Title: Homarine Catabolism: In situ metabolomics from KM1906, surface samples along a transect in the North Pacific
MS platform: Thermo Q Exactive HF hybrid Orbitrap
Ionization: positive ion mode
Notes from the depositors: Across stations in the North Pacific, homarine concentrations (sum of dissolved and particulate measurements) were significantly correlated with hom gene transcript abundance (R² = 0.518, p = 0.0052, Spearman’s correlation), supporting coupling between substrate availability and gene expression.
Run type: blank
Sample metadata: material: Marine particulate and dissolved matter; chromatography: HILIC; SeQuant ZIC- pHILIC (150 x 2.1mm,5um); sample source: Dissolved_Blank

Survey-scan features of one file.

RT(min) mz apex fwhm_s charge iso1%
5.25 362.900 2.3e4 32 - -
5.25 166.086 2.1e4 25 - -
5.25 246.243 1.7e4 85 - -
5.26 273.254 1.8e4 17 - -
5.26 150.091 1.7e4 39 - -
5.26 318.300 1.6e4 14 - -
5.28 98.090 4.2e4 6 - -
5.28 199.054 2.1e4 90 - -
5.28 275.277 1.8e4 33 - -
5.28 213.094 1.7e4 24 - -
5.30 116.053 2.7e4 70 - -
5.30 239.128 1.9e4 16 - -
5.30 230.175 1.5e4 5 - -
5.31 84.058 3.7e4 43 - -
5.31 208.181 2.5e4 11 - -
5.31 355.934 1.6e4 8 - -
5.33 133.084 5.1e4 16 - -
5.33 182.105 4.2e4 7 - -
5.33 425.267 2.3e4 29 - -
5.33 264.160 2.1e4 24 - -
5.33 284.295 1.9e4 78 - -
5.34 290.269 5.9e4 221 - -
5.34 180.096 5.0e4 28 - -
5.34 228.232 3.9e4 116 - -
5.34 211.108 2.3e4 45 - -
5.34 164.107 2.0e4 24 - -
5.36 132.066 7.2e4 32 - -
5.36 151.092 4.6e4 32 - -
5.36 227.290 3.4e4 18 - -
5.36 391.961 2.9e4 23 - -
5.36 438.379 2.4e4 27 - -
5.36 197.154 2.3e4 15 - -
5.36 218.212 2.2e4 24 - -
5.36 126.066 2.1e4 55 - -
5.36 105.070 1.9e4 18 - -
5.37 182.109 5.0e4 30 - -
5.37 141.509 3.2e4 8 - -
5.37 114.067 2.4e4 40 - -
5.37 212.165 1.7e4 60 - -
5.37 79.041 1.5e4 6 - -
